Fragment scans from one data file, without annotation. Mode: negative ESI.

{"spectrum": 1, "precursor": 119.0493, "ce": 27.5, "mz": [119.0492,117.0336,101.9228,93.0334,93.0083,92.0240,92.0130,91.0290,83.8918,79.9563,79.0291,77.0132,70.0287,68.0127,65.9972,65.0132,64.0180,59.0123,50.0022], "intensity": [100,1,1,8,2,2,5,7,1,2,1,2,1,2,9,6,2,1,5]}

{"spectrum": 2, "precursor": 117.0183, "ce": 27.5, "mz": [117.0183,99.9247,90.0083,73.0282,71.0122], "intensity": [15,20,7,100,5]}

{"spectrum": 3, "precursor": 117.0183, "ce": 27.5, "mz": [117.0183,99.9247,90.0083,73.0282,71.0122], "intensity": [15,20,7,100,5]}

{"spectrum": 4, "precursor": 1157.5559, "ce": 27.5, "mz": [1157.5549,922.4683,921.4658,895.3231,878.3158,877.3149,643.2400,642.2274,641.2258,609.2021,586.1697,573.1567,572.1552,556.1906,555.1888,554.1794,541.1735,540.1655,539.1566,514.1498,495.1677,482.1566,481.1518,452.1490,438.1338,279.2328,253.0930,101.0232], "intensity": [29,15,90,8,9,63,12,13,100,5,12,8,56,8,92,5,5,24,5,5,30,14,83,6,10,86,5,6]}

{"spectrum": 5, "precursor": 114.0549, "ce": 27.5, "mz": [114.0549,112.0393,97.9301,87.0080,86.8714,86.0235,73.0394,72.0078,71.0489,71.0125,66.0335,59.0123], "intensity": [100,2,1,1,1,1,2,1,3,19,4,2]}

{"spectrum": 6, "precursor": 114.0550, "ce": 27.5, "mz": [114.0550,112.0393,86.0234,84.0080,71.0526,71.0126,66.0336], "intensity": [100,2,2,1,2,13,3]}

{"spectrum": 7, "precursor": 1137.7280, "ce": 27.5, "mz": [678.4993,677.4971,659.4846,550.4341,451.3293,450.3452,415.2327,373.2231,225.1603,224.1760,161.0452,113.0234,101.0232,85.0283,83.0490,81.0333], "intensity": [9,100,3,1,7,1,2,4,10,2,1,2,3,2,8,3]}

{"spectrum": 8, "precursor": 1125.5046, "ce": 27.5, "mz": [1125.5040,484.2758,483.2728,482.2608,481.2574,256.2359,255.2328,253.2170,245.0430,227.0324,171.0056,152.9949,96.9684,78.9578], "intensity": [11,4,60,4,7,4,100,4,9,3,3,23,1,16]}

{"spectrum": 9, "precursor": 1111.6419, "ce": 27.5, "mz": [436.2774,435.2749,435.2094,418.2685,417.2648,415.1443,403.2491,397.1348,385.2386,367.2296,341.2478,277.2176,266.1521,249.1495,247.1698,233.1544,231.1381,221.1542,211.1335,205.1594,187.1485,171.1047,125.0988,111.0829,97.0670,83.0511,80.9660,80.9607], "intensity": [6,100,5,3,61,5,4,11,6,2,3,7,2,18,4,17,3,3,6,3,2,3,6,2,2,3,4,1]}

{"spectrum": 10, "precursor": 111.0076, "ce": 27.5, "mz": [111.0076,85.0281,84.0444,84.0074,83.0125,79.9561,78.9577,68.0208,67.0176], "intensity": [90,2,5,2,9,5,100,2,43]}

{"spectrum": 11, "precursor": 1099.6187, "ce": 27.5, "mz": [446.2396,445.2360,278.2206,277.2172,185.0213,167.0105,110.9842,78.9578], "intensity": [2,49,4,100,4,1,3,5]}

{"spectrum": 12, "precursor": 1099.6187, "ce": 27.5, "mz": [446.2393,445.2360,278.2206,277.2172,185.0213,167.0106,110.9842,78.9578], "intensity": [3,51,5,100,4,1,4,5]}

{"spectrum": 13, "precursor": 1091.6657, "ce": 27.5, "mz": [424.2570,423.2520,256.2364,255.2328,185.0215,167.0101,110.9843,78.9579], "intensity": [2,40,4,100,3,2,3,4]}

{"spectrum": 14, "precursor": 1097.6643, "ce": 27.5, "mz": [545.2956,527.2870,445.2088,310.2105,309.2071,291.1967,265.1819,263.2022,253.0928,247.2062,235.0819,227.1287,211.1335,210.1211,209.1177,199.1330,197.1177,181.1227,171.1015,169.1225,165.1275,163.1123,161.0444,111.0805,101.0233,97.0283,96.9591,83.0490], "intensity": [5,2,5,6,100,25,2,3,15,2,5,14,9,3,92,3,63,2,3,6,3,3,2,12,2,2,1,2]}

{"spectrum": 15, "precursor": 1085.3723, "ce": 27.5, "mz": [594.1552,593.1514,473.1076,447.2238,414.0914,413.0878,405.2135,387.2030,311.0563,294.0496,293.0457,283.0613,243.1601,175.0030,173.0237,131.0126,117.0335,113.0233,101.0233,89.0232,85.0283], "intensity": [6,77,1,7,2,28,1,10,6,5,100,2,4,7,5,1,6,2,1,1,1]}

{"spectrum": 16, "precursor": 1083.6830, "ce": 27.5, "mz": [447.2239,344.0316,312.2261,311.2227,309.2083,293.2122,291.1968,267.2328,265.2177,253.0926,249.2224,211.1335,200.1046,197.1176,171.1019,155.1432,141.0909,125.0963], "intensity": [1,1,5,100,3,8,1,1,1,1,2,8,2,1,1,1,2,3]}

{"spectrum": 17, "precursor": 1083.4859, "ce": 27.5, "mz": [609.1460,565.2785,564.2743,563.2717,521.2626,503.2533,503.1889,431.2285,429.2108,389.2174,387.2038,361.1648,359.1502,357.0630,327.0515,191.0556,161.0451,149.0447,143.0339,125.0235,119.0336,113.0233,101.0233,99.0076,89.0231,87.0076,85.0282,83.0128], "intensity": [5,5,12,100,11,5,5,7,3,3,2,5,2,2,2,5,5,3,2,4,3,10,10,15,10,2,6,2]}

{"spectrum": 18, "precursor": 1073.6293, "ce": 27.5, "mz": [396.1287,395.1247,323.1048,280.0982,265.0735,264.0663,245.0557,219.0770,218.0822,203.0577,201.0665,192.0658,175.0393,160.0158,158.0600,157.0763,149.0599,144.0446,134.0364,132.0444,132.0208,131.0365,112.0029,92.0493,86.0235], "intensity": [4,100,2,3,1,3,1,29,2,1,3,1,19,9,2,10,9,4,12,5,1,2,5,1,4]}

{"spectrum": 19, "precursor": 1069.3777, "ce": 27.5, "mz": [594.1539,593.1512,473.1110,414.0917,413.0878,335.0555,311.0561,294.0490,293.0455,283.0607,269.0455,249.0555,175.0029,173.0237,131.0129,117.0334,101.0233,89.0231], "intensity": [6,71,1,2,29,1,6,6,100,2,1,1,6,4,1,7,1,1]}

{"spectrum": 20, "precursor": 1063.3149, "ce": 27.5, "mz": [610.1485,609.1462,489.1045,429.0822,409.1711,369.0586,358.0657,357.0618,339.0503,328.0547,327.0509,311.0552,310.0444,309.0405,299.0562,298.0476,297.0406,285.0410,284.0329,267.0293,191.0348,175.0388,175.0033,173.0240,163.0392,133.0286,113.0231,85.0280], "intensity": [10,100,14,13,2,2,1,22,3,4,54,3,5,63,8,7,9,4,4,2,1,2,5,2,2,9,1,2]}

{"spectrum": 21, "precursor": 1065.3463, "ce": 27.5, "mz": [594.1538,593.1511,414.0911,413.0877,323.0551,311.0559,294.0491,293.0455,283.0612,281.0448,269.0459,249.0557,221.0653,175.0029,173.0237,161.0446,149.0446,131.0127,117.0334,113.0234,101.0232,89.0232,83.0126], "intensity": [4,59,1,27,1,6,4,100,3,1,1,1,2,7,5,2,1,1,7,2,5,1,2]}

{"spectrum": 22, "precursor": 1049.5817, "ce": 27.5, "mz": [446.2390,445.2361,278.2208,277.2172,227.2015,185.0214,167.0105,110.9842,78.9578], "intensity": [3,49,4,100,2,4,1,4,5]}

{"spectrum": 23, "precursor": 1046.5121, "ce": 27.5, "mz": [1046.5256,332.0922,307.0792,306.0765,288.0667,272.0888,254.0781,210.0878,179.0454,177.0331,167.0455,166.0981,160.0064,153.0661,146.0449,143.0453,141.0659,135.0553,128.0343,127.0503,109.0398,102.0549,101.0710,99.0553,87.0551,86.0235,82.0287,74.0235], "intensity": [2,5,3,100,7,22,12,9,9,4,2,2,11,4,4,41,2,4,31,2,3,2,2,9,2,5,2,12]}

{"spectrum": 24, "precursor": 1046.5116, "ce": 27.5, "mz": [1046.5128,332.0922,307.0804,306.0765,288.0660,272.0887,254.0781,210.0877,185.0558,179.0454,177.0335,167.0815,167.0455,166.0974,160.0067,153.0660,146.0449,145.0611,143.0453,141.0661,135.0555,128.0343,127.0503,109.0397,99.0552,87.0552,86.0235,74.0234], "intensity": [2,6,4,100,6,23,11,9,2,9,4,2,3,2,10,3,4,2,41,3,4,33,2,3,10,3,5,11]}

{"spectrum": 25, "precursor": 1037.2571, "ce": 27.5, "mz": [577.1362,451.1025,425.0881,416.1274,415.1247,407.0782,400.1008,289.0715,287.0557,255.0303,245.0812,211.0605,205.0496,203.0706,196.0370,195.0293,193.0499,177.0188,175.0392,167.0704,161.0236,152.0471,151.0392,137.0234,125.0233,123.0440,109.0284,81.0333], "intensity": [11,4,16,8,100,18,9,14,3,3,4,23,2,2,63,7,3,3,3,5,6,25,38,30,20,17,4,2]}

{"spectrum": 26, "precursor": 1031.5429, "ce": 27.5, "mz": [397.1340,326.2056,325.2019,307.1915,289.1809,245.1904,227.1288,213.1127,201.1126,199.0969,195.1020,177.0918,171.1018,165.0914,164.0837,155.1071,153.0915,151.1120,141.0908,139.1120,137.0963,135.0807,127.1118,125.0962,123.0807,111.0804,97.0648,83.0490], "intensity": [2,4,100,29,14,2,1,29,40,2,3,1,9,2,1,3,3,3,2,1,5,1,6,15,2,9,2,1]}

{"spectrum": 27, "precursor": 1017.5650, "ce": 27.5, "mz": [675.3585,415.1455,398.1381,397.1351,341.1094,278.2206,277.2173,235.0818,225.1127,207.1021,199.0971,181.1228,179.0553,163.1119,161.0448,153.0913,143.0339,125.0237,119.0340,113.0234,109.0648,101.0232,97.0283,89.0231,87.0075,85.0283,73.0282,71.0126], "intensity": [4,34,6,100,6,5,63,10,13,35,15,5,4,13,6,4,5,8,5,11,27,21,12,19,6,6,5,40]}

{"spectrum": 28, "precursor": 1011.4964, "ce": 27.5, "mz": [1011.4964,993.4877,859.4492,290.0751,289.0720,245.0817,205.0501,203.0708,188.0472,187.0394,179.0343,165.0187,164.0107,161.0600,161.0235,159.0445,151.0392,149.0235,139.0394,137.0235,135.0442,125.0235,123.0442,121.0285,109.0284,97.0284,95.0490,83.0126], "intensity": [77,7,5,5,100,27,15,24,7,9,10,8,7,10,6,5,13,7,7,22,5,24,20,5,29,11,4,8]}

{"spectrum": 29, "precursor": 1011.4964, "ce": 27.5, "mz": [1011.4958,993.4887,859.4495,289.0718,277.2169,245.0815,205.0502,203.0709,188.0469,187.0393,179.0345,175.0391,167.0342,165.0187,164.0101,161.0601,161.0233,151.0394,149.0236,139.0390,137.0235,125.0235,123.0442,121.0283,109.0285,97.0283,95.0489,83.0125], "intensity": [75,6,5,100,5,30,17,22,7,8,8,6,5,8,8,12,6,13,8,7,26,25,22,6,33,11,6,9]}

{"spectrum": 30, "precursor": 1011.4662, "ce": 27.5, "mz": [519.2447,448.2274,447.2235,405.2132,388.2060,387.2025,244.1625,243.1600,241.1441,225.1489,207.1378,165.0916,161.0447,153.0912,141.0911,138.0673,137.0961,125.0233,113.0233,101.0232,99.0439,99.0076,95.0127,89.0231,85.0283,83.0126,73.0282,71.0126], "intensity": [22,9,90,17,6,100,4,48,3,21,7,7,9,11,7,4,3,4,28,18,3,5,5,12,18,4,12,39]}

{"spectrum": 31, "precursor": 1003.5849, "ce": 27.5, "mz": [415.1452,398.1383,397.1349,327.2185,309.2079,305.0876,291.1970,277.2174,247.2061,235.0822,211.1336,193.1232,171.1020,155.1069,137.0963,125.0961,125.0234,119.0341,113.0232,101.0233,97.0282,89.0232,87.0076,85.0283,83.0490,81.0332,80.0255,71.0126], "intensity": [34,8,100,11,20,5,54,56,7,11,5,13,71,32,57,8,8,6,8,19,5,17,5,5,13,6,6,20]}

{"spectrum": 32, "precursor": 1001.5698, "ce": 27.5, "mz": [603.4272,415.1456,397.1352,312.2256,311.2228,310.2101,309.2073,293.2126,291.1968,211.1336,199.1330,197.1177,181.1229,179.0552,171.1016,169.1224,161.0447,125.0231,119.0336,113.0235,111.0804,101.0232,97.0283,96.9589,89.0232,85.0283,78.9577,71.0125], "intensity": [3,21,30,5,100,4,65,14,19,20,5,44,5,4,4,6,3,6,3,5,5,10,4,31,15,6,3,16]}

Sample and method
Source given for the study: Artocarpus heterophyllus
Instrument: Q Exactive
Data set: Reference metabolome of Artocarpus heterophyllus, several tissues, redundant spectra removed
